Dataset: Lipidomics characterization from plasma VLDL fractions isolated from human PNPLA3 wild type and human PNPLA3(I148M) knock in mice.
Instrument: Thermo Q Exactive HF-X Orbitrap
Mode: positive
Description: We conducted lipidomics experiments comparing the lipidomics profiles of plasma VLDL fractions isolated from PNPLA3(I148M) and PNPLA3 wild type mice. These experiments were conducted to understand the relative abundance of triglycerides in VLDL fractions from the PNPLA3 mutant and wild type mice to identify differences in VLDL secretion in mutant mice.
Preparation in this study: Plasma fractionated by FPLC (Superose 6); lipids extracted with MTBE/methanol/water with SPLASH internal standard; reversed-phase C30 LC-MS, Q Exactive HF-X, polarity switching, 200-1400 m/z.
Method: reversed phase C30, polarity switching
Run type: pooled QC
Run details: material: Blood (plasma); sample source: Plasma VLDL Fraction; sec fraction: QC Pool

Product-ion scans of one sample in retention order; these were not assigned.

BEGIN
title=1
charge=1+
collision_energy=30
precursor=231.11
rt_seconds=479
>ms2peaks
50.85  31
62.83  32
65.36  30
68.07  33
77.30  34
79.71  29
94.70  33
109.04  27
110.35  27
146.97  27
150.11  34
169.18  29
192.03  30
224.94  100
END

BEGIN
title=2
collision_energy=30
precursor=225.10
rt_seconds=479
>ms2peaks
65.30  66
67.96  76
68.00  68
68.08  74
70.92  74
77.30  73
89.95  64
96.21  65
99.06  66
101.99  67
102.17  71
115.25  71
157.72  77
225.36  100
END

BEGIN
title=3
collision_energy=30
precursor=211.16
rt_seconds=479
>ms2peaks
50.72  75
54.83  78
59.32  87
67.96  95
68.03  95
76.83  92
84.25  87
86.53  100
91.14  87
109.38  84
131.29  80
148.53  92
177.12  99
END

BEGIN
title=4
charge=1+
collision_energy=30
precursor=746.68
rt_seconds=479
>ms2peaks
62.89  24
65.43  23
65.45  23
65.51  24
68.12  28
70.99  31
84.69  25
103.91  24
139.26  26
222.61  100
295.06  24
301.49  28
408.76  26
660.18  26
END

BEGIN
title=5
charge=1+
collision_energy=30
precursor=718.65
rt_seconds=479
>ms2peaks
58.18  17
70.99  18
77.33  18
135.48  18
158.96  21
221.59  100
264.84  18
285.86  18
301.49  21
310.43  18
341.66  18
384.26  19
396.62  19
518.70  19
END

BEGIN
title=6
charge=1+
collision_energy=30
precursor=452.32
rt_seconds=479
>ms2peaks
58.37  28
62.73  24
63.05  22
95.31  27
107.60  27
108.09  25
118.57  29
210.12  30
213.60  26
221.94  100
221.96  51
301.49  40
384.32  26
END

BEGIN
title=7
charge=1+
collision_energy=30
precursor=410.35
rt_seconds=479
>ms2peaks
51.46  28
59.50  27
63.41  26
65.99  31
66.91  28
68.65  31
116.63  26
221.93  100
221.95  61
270.27  25
280.09  28
294.89  27
301.49  47
333.86  27
END

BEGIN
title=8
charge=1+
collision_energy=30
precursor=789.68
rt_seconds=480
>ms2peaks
60.92  34
63.27  34
73.32  38
76.37  32
78.93  36
89.09  32
97.01  34
118.25  36
125.67  44
134.78  33
163.15  35
163.72  33
301.49  100
346.41  35
END

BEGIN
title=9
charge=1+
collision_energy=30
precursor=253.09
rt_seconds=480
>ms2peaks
52.29  41
55.54  42
61.43  39
63.54  41
65.32  48
65.36  45
70.97  45
148.83  45
149.75  47
192.29  52
224.57  100
234.48  46
238.28  49
END

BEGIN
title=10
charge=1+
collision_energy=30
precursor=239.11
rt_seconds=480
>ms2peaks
62.41  37
62.80  39
62.84  40
68.04  44
68.10  36
73.94  40
98.16  40
102.19  42
129.26  43
162.77  39
174.59  42
217.87  40
223.80  100
223.81  60
END

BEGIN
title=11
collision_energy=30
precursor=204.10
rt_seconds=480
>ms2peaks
50.77  82
63.02  79
65.31  80
73.76  86
78.82  74
79.65  81
83.01  86
84.34  96
99.65  96
132.05  92
134.66  82
156.92  100
END

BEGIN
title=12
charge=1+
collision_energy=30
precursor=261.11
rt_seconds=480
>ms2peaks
65.15  34
67.66  36
83.02  34
83.77  37
89.52  33
98.65  40
135.00  32
144.78  32
222.10  100
222.11  51
242.75  37
245.26  35
249.51  32
250.56  33
END

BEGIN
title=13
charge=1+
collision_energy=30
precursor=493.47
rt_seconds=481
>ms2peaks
50.38  24
50.50  23
56.31  23
84.93  29
92.57  25
103.22  25
116.07  24
219.24  33
221.29  100
221.30  35
301.48  26
301.50  43
363.87  24
420.58  31
END

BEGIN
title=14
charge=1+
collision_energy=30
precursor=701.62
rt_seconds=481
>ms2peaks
62.93  49
65.36  48
71.43  51
80.59  49
84.58  50
90.85  48
143.28  51
148.66  58
159.70  47
181.69  54
201.54  47
225.68  100
228.19  53
312.38  51
END

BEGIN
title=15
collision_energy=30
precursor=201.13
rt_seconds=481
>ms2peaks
51.05  85
53.50  90
61.50  87
68.25  95
76.16  98
84.61  95
91.68  82
95.98  90
113.26  89
144.75  86
154.10  100
154.16  80
165.18  91
184.06  83
END

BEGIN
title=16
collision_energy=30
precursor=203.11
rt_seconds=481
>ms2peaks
62.83  74
62.90  82
62.93  74
65.38  73
65.42  72
65.44  92
65.45  72
68.16  100
73.87  91
74.06  69
76.91  69
99.51  70
154.78  72
159.37  73
END

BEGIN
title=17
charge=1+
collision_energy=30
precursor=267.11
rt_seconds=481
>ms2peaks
60.11  17
60.58  18
62.94  26
68.17  21
68.18  20
81.73  20
90.22  20
116.85  19
120.16  20
149.41  20
151.78  18
159.66  19
198.21  21
222.41  100
END

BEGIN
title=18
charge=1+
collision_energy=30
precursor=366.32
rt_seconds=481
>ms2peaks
62.12  37
65.38  36
65.44  47
67.24  36
68.07  53
68.14  41
70.94  45
71.01  35
77.20  36
154.94  36
174.59  35
223.26  100
234.51  39
301.48  37
END

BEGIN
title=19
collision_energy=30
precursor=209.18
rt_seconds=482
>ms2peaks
54.99  77
58.64  72
62.72  92
65.36  69
68.00  77
68.05  100
70.82  81
70.98  81
79.22  76
79.82  73
161.82  68
167.14  80
181.32  91
192.14  75
END

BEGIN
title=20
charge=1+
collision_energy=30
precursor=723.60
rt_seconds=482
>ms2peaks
62.83  34
64.65  33
65.33  34
68.03  49
80.63  32
103.98  33
238.10  35
257.41  32
264.04  35
301.49  100
317.93  33
367.71  38
427.96  35
605.45  33
END

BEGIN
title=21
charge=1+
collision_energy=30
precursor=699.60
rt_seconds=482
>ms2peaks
56.09  28
58.25  27
60.47  27
65.41  28
75.99  29
100.72  28
222.92  100
231.08  28
312.71  27
337.29  27
352.43  28
391.89  29
424.22  28
487.90  31
END

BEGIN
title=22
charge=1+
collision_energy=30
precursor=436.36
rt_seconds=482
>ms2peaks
65.32  19
68.09  20
70.81  23
77.13  19
97.23  23
99.94  18
143.03  20
150.70  18
221.84  100
239.58  21
281.35  19
301.49  37
309.17  19
391.84  20
END

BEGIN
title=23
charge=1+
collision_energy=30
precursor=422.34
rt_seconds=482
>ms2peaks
58.43  30
68.63  32
77.87  30
84.58  29
85.04  29
139.45  32
150.54  31
196.48  31
221.82  100
221.84  74
268.67  28
299.25  28
301.49  59
310.80  29
END

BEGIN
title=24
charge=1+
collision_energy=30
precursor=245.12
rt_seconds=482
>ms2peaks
62.91  25
68.14  29
72.51  29
74.00  36
88.23  30
88.74  26
96.35  29
118.02  27
133.43  26
188.13  27
222.99  100
232.92  26
238.47  28
240.93  30
END

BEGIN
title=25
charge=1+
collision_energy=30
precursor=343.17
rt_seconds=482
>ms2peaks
65.38  23
65.49  19
68.17  19
73.77  20
101.70  18
106.93  20
150.18  18
161.97  26
221.11  100
221.12  39
226.56  19
234.57  19
235.97  18
301.49  37
END

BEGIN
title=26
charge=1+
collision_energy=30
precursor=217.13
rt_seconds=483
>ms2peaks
54.67  65
60.38  66
62.90  68
65.42  63
68.12  100
68.12  77
77.33  80
98.50  70
99.98  83
117.47  74
159.64  70
193.04  73
195.79  68
200.78  66
END

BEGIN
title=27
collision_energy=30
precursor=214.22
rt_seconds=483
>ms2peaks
60.77  84
62.85  81
62.92  98
68.16  96
70.97  87
71.03  83
74.09  100
77.28  99
77.30  86
77.39  86
86.81  93
104.64  81
146.00  88
174.60  100
END

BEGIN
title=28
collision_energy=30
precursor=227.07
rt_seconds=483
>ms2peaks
58.65  56
63.36  63
65.94  55
67.54  58
68.64  61
68.65  58
69.34  56
71.71  63
74.12  55
146.59  55
185.66  54
189.36  56
194.60  62
224.88  100
END

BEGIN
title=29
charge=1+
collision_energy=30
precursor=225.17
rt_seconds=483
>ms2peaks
56.12  23
68.16  25
68.21  24
71.03  23
71.08  28
75.07  21
80.82  21
88.57  23
92.90  23
97.38  20
99.75  21
106.39  26
220.75  100
220.76  73
END

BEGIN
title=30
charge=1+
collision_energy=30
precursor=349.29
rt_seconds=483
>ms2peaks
53.05  47
65.38  50
67.20  47
77.20  52
77.29  45
78.56  52
84.39  48
127.42  61
141.58  45
174.59  45
203.58  68
225.65  100
288.88  44
300.52  47
END

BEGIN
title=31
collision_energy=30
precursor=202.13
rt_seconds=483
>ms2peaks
63.81  88
77.22  82
194.59  100
END

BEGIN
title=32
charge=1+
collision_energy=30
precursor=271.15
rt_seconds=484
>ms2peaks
55.31  15
68.21  17
74.03  23
74.21  15
78.13  17
79.85  16
108.79  15
116.26  15
183.94  16
201.13  15
220.76  100
220.77  38
238.34  15
245.73  17
END

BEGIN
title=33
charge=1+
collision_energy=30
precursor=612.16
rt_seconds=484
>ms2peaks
59.02  33
62.79  35
70.88  45
73.88  38
73.93  42
102.40  33
164.95  36
192.65  40
221.55  36
276.71  35
301.49  100
316.84  33
328.03  37
448.83  34
END

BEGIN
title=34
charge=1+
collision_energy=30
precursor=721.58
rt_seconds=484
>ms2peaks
86.82  49
90.14  50
111.81  46
116.84  49
129.31  46
152.27  59
170.16  48
225.11  48
265.36  48
301.48  81
301.50  100
309.09  47
329.34  51
589.03  46
END

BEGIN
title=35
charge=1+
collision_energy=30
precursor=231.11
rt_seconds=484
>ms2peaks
55.68  76
56.11  74
68.01  92
68.04  75
68.14  85
68.15  100
70.91  72
74.24  75
102.09  81
112.02  94
135.22  78
140.15  74
185.97  77
211.75  81
END

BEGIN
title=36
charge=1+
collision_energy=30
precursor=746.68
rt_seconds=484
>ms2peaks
65.43  45
68.14  49
68.16  47
70.83  60
72.14  47
80.59  45
87.50  54
123.19  49
225.36  100
357.05  45
394.30  47
449.14  48
484.88  52
682.17  47
END

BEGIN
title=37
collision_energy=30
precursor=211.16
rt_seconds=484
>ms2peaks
62.82  85
70.83  100
70.95  97
77.60  90
84.42  87
88.37  91
97.20  83
101.44  83
115.82  87
119.27  82
121.63  85
122.50  85
190.40  95
205.80  87
END

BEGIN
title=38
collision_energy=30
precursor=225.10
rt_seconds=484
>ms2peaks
60.42  99
62.74  96
65.25  90
70.81  99
72.61  89
73.85  92
73.94  93
77.58  99
88.64  100
102.10  92
115.25  92
118.04  99
122.48  90
168.20  88
END

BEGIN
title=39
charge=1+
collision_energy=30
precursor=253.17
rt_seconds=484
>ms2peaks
60.96  56
63.28  57
65.94  59
65.94  57
68.56  51
68.66  76
77.93  54
125.42  54
131.02  55
151.71  67
158.40  51
171.01  55
184.98  55
224.23  100
END

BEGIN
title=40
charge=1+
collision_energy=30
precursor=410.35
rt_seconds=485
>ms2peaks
59.72  18
62.78  17
68.03  21
70.90  20
70.96  20
93.68  18
144.83  17
150.13  19
168.88  18
221.59  100
222.26  17
301.49  35
316.97  17
328.60  18
END

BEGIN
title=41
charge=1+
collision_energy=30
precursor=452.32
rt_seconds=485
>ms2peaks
50.17  72
52.77  65
62.66  78
62.78  93
67.98  76
67.99  75
74.96  67
77.91  66
174.70  69
176.95  79
194.71  76
224.71  100
240.59  67
374.96  73
END

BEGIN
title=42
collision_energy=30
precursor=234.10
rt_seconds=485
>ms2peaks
58.81  50
60.61  50
63.35  53
63.37  55
63.38  56
65.94  48
84.35  59
85.08  57
92.19  49
102.09  71
111.19  58
139.37  54
224.69  66
224.70  100
END

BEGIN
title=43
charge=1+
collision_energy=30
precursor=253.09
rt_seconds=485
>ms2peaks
63.93  15
65.41  17
77.18  22
87.55  15
106.78  15
108.96  16
136.06  18
186.64  20
194.27  18
221.92  100
END

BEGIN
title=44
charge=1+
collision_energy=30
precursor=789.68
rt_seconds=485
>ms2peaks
65.31  33
67.97  30
68.00  35
70.86  31
70.86  34
73.90  32
84.05  31
84.33  37
176.21  29
196.11  32
301.49  100
452.24  41
560.96  37
666.72  33
END

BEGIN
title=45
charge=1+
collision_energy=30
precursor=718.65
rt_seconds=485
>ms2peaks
54.87  54
77.77  57
105.75  55
134.51  58
149.00  53
177.82  51
205.93  53
295.07  60
296.53  58
301.50  100
336.50  60
454.31  57
457.44  55
460.04  55
END

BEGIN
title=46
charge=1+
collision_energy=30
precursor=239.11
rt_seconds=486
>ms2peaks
65.35  33
65.41  29
68.13  31
71.00  29
73.29  29
88.41  29
113.15  29
120.14  31
126.06  31
126.52  29
168.12  28
221.18  30
224.07  100
232.12  30
END

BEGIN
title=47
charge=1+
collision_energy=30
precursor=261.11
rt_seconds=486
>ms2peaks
58.10  36
58.58  32
61.50  37
65.25  35
65.93  35
67.97  38
68.05  49
68.07  51
68.29  39
80.21  35
119.26  41
199.57  39
210.84  40
225.58  100
END

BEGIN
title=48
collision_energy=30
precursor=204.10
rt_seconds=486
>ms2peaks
59.48  78
62.74  82
65.38  82
65.53  81
73.56  84
73.77  100
77.42  90
92.59  81
97.98  85
99.84  79
109.12  82
147.18  85
157.81  85
176.46  96
END

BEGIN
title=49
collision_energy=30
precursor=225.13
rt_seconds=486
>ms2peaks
50.59  53
53.41  59
56.77  61
73.76  61
76.90  57
94.37  56
103.00  59
111.44  58
136.65  61
168.69  52
205.76  61
224.93  100
224.94  92
END

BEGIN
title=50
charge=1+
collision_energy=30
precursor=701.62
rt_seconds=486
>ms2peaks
57.45  34
62.95  38
65.54  35
70.09  30
71.12  37
76.02  36
92.87  41
98.41  31
104.56  33
167.87  35
189.07  34
222.10  100
230.28  38
301.48  50
END

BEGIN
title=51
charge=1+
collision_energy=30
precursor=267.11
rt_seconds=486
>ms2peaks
62.74  44
65.25  53
65.26  44
65.28  47
65.42  47
67.90  46
68.11  46
70.98  59
74.03  45
94.24  43
131.71  51
156.50  43
225.61  100
255.34  46
END

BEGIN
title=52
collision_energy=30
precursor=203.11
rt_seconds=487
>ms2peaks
55.96  76
57.55  72
60.28  83
63.28  73
64.91  77
65.25  100
77.24  92
85.13  93
99.82  75
112.62  84
116.94  93
136.26  87
168.17  73
174.72  85
END

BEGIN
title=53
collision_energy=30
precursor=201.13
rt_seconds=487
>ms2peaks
52.54  90
56.04  85
60.51  95
61.69  92
65.35  97
88.09  94
94.29  89
103.90  100
144.55  99
181.71  84
191.56  98
194.54  89
END

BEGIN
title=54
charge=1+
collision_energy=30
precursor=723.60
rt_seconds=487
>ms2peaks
68.02  40
68.11  46
77.29  42
84.48  40
97.35  42
104.45  44
222.41  100
222.42  100
253.37  40
301.49  72
332.56  39
353.78  50
577.76  40
601.06  41
END

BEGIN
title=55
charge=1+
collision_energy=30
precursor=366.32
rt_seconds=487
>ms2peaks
50.72  35
65.33  54
68.02  41
77.41  39
83.59  38
96.52  37
107.76  38
117.21  39
203.33  41
223.26  100
292.56  41
301.48  46
344.23  40
359.51  37
END

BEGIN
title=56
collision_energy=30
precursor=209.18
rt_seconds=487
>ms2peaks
61.76  86
62.66  90
65.32  90
68.08  95
70.83  100
80.64  89
88.27  87
92.62  96
102.10  99
112.40  94
113.10  96
150.75  90
150.80  93
203.10  98
END

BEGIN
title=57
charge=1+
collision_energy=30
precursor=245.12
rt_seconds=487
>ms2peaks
52.35  84
55.99  86
62.75  85
68.00  97
70.37  100
74.11  89
81.60  97
84.79  91
102.31  83
143.16  86
150.60  89
162.55  98
163.12  97
214.22  97
END

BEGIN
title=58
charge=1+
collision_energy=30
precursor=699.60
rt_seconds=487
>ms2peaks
67.98  29
68.07  34
68.13  32
97.28  30
100.78  29
116.36  35
186.62  34
222.92  100
301.49  46
321.81  33
324.17  30
396.57  31
407.22  31
409.38  30
END

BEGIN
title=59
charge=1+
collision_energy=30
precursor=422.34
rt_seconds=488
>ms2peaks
50.51  21
60.36  20
77.31  20
84.25  20
92.62  20
104.57  22
129.39  22
153.59  21
221.30  100
221.31  27
301.48  22
301.49  35
408.72  21
417.80  22
END

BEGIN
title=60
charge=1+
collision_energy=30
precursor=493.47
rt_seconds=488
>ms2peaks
61.23  30
65.43  30
68.75  30
69.09  28
91.07  28
181.25  32
221.29  96
221.30  100
225.14  33
260.33  30
297.08  33
301.49  53
349.20  29
412.66  28
END

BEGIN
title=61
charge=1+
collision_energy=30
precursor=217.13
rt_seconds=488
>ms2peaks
54.46  81
54.76  88
65.41  92
65.46  82
73.07  96
73.24  89
74.03  90
74.07  89
77.19  84
77.56  80
81.66  84
85.55  80
107.57  100
126.19  90
END

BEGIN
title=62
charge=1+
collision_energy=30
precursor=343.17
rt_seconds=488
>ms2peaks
60.18  21
77.17  21
80.92  21
84.36  21
103.00  23
103.18  22
108.53  20
109.42  21
138.16  21
221.11  56
221.12  100
284.27  21
301.48  32
301.50  23
END

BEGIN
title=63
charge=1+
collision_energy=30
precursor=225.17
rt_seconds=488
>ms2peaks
50.41  27
52.91  30
68.07  29
68.21  30
68.25  28
70.17  27
70.96  28
81.74  30
112.40  27
180.85  30
184.19  29
191.08  27
221.37  100
221.38  64
END

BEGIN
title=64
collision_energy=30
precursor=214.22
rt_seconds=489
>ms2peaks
52.47  74
57.44  78
60.54  71
65.36  72
66.41  66
68.16  78
74.03  82
74.44  72
84.37  76
149.36  91
155.75  88
202.50  100
209.57  79
END

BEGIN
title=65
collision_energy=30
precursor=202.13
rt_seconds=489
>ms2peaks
53.83  70
65.44  83
67.47  75
68.14  84
68.23  100
77.39  84
89.38  77
90.37  76
97.38  80
101.85  79
130.43  85
131.14  78
182.00  81
200.12  78
END

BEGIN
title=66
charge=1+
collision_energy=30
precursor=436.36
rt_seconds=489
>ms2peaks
60.36  34
65.27  34
66.51  31
67.87  35
140.91  36
182.61  36
225.29  100
236.36  38
251.33  37
254.23  33
316.01  39
END

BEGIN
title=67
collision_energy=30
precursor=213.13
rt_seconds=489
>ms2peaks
60.99  85
63.37  85
63.48  84
64.81  84
68.91  84
78.79  85
95.34  80
103.17  85
127.33  94
132.71  79
174.60  100
190.02  87
END

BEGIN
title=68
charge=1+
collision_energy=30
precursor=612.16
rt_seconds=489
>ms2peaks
53.43  35
62.76  40
62.86  38
77.23  52
80.70  36
98.12  39
122.64  35
133.54  36
163.64  35
224.79  100
246.85  34
275.35  40
301.48  35
475.91  36
END

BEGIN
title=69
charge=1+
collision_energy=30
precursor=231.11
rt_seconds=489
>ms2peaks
60.96  54
62.85  50
65.26  41
73.89  52
84.51  56
91.34  44
95.82  48
112.69  49
119.57  41
125.87  44
157.39  41
211.12  44
223.86  100
223.88  76
END

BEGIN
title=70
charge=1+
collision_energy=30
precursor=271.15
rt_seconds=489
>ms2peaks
50.24  32
64.57  31
65.27  32
68.03  37
75.39  33
84.38  29
99.51  30
108.65  32
148.55  31
155.19  30
173.69  32
175.10  35
180.36  31
224.86  100
END

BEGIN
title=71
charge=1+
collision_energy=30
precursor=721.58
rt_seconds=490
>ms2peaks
61.46  40
63.34  38
64.34  40
65.94  37
68.59  39
68.66  45
71.49  47
89.00  39
91.81  36
100.90  46
177.26  43
226.79  41
301.49  100
575.18  53
END

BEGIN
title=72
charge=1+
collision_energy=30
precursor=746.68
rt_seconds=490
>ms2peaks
57.60  39
73.90  40
76.28  42
77.15  41
80.70  46
92.03  45
114.64  45
147.67  44
149.59  40
205.44  41
224.94  100
279.10  39
340.49  51
408.28  44
END

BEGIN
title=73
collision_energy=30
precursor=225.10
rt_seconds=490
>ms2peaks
53.70  43
68.02  45
70.74  46
73.87  46
77.08  43
84.32  44
88.31  48
100.91  51
106.33  43
132.38  46
194.98  52
200.82  53
217.62  43
225.36  100
END

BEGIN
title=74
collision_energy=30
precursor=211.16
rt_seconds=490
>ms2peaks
63.21  92
63.91  87
65.37  83
66.91  85
81.88  100
END

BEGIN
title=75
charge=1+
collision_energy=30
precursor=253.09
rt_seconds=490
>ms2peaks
61.98  34
62.94  32
65.29  34
65.64  39
68.12  37
68.14  38
74.01  35
86.51  32
95.21  33
136.14  34
137.57  37
168.28  32
202.62  35
222.60  100
END

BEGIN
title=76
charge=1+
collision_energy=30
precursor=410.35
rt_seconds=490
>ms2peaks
59.59  20
62.15  19
65.35  25
67.96  20
68.00  21
70.93  24
91.07  20
137.05  21
222.62  100
247.98  24
301.48  25
346.22  20
352.09  20
399.72  22
END

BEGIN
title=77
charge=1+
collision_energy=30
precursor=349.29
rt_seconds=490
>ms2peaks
62.77  26
62.82  32
62.87  28
68.03  26
68.06  24
73.94  27
118.57  25
175.13  25
193.06  30
198.62  24
221.59  100
221.60  46
301.49  47
321.29  25
END

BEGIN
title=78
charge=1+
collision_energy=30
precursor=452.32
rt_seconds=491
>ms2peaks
61.02  29
63.45  27
68.65  27
77.98  27
79.52  29
85.15  30
86.72  26
204.34  31
207.77  27
221.57  72
221.59  100
237.70  27
251.74  33
301.49  48
END

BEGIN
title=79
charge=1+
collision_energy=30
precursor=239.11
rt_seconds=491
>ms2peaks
62.62  17
65.11  19
67.79  22
67.87  19
101.83  18
113.17  16
120.45  17
137.08  19
137.26  18
140.93  21
152.31  18
174.59  23
197.48  18
221.92  100
END

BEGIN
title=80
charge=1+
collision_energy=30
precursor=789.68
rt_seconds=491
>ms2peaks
65.03  38
67.81  54
70.61  41
73.76  43
109.54  38
155.07  47
188.43  41
301.49  100
425.52  42
460.45  40
512.17  43
566.16  47
614.59  40
697.08  40
END

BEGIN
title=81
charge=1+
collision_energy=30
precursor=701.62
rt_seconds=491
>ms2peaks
62.82  29
63.16  30
70.91  31
84.41  29
100.25  29
121.07  30
129.05  28
157.20  31
176.97  28
224.07  100
327.52  33
371.17  28
428.57  29
640.56  31
END

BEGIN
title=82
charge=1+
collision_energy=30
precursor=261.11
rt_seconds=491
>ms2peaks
55.40  29
58.85  28
61.98  28
63.15  29
66.39  28
68.09  33
68.24  36
70.95  31
73.98  28
77.28  31
107.73  32
183.02  35
223.80  100
243.48  41
END

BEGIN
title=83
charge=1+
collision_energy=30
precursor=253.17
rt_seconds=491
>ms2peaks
65.39  53
67.99  46
68.03  50
74.83  51
77.01  46
77.19  50
78.15  45
89.68  46
103.04  47
159.19  49
160.87  45
225.58  100
225.59  50
242.72  52
END

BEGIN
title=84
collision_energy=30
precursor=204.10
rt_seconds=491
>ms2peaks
52.00  80
58.63  78
63.39  80
64.39  83
68.61  85
71.48  88
71.53  100
83.04  85
86.87  76
92.01  79
93.44  87
93.59  75
103.24  78
104.67  75
END

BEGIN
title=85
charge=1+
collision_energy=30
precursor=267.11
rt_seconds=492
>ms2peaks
65.33  20
65.40  19
70.89  19
80.58  18
87.18  18
88.93  19
90.05  20
96.94  24
138.10  19
181.71  26
203.13  20
222.10  20
222.11  100
254.54  19
END

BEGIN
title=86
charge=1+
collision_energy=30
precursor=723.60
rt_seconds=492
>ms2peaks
54.61  42
62.88  54
62.90  42
65.40  56
77.26  46
91.06  44
91.80  41
92.57  49
165.30  44
188.61  50
216.90  43
222.22  46
225.61  100
282.72  49
END

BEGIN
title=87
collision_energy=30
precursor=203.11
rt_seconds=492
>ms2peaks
58.51  69
59.64  69
64.71  72
66.72  67
67.98  100
68.03  79
74.17  81
78.18  73
81.95  72
109.57  73
122.78  67
131.53  66
192.92  74
199.78  70
END

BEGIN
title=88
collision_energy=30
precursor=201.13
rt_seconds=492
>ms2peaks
56.10  78
62.73  76
62.78  70
63.01  86
65.30  71
65.30  92
65.32  82
80.54  88
117.21  74
182.63  100
END

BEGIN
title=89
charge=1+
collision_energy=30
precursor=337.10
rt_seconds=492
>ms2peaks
56.09  34
62.74  45
65.26  41
65.27  36
70.07  37
70.82  41
88.28  35
106.15  35
110.85  35
189.47  37
190.09  41
215.62  39
224.71  100
301.48  36
END

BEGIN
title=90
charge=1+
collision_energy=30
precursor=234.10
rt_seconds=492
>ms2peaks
56.03  44
63.29  55
63.29  88
65.89  56
65.89  62
66.22  48
84.67  49
85.06  59
137.45  51
157.96  48
162.52  59
224.70  100
225.10  59
END

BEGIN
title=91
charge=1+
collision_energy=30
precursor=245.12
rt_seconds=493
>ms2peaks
56.62  20
58.01  19
62.77  23
65.26  20
65.37  22
68.15  19
71.00  19
73.99  21
99.40  21
172.93  20
195.36  22
198.11  19
204.29  19
222.41  100
END
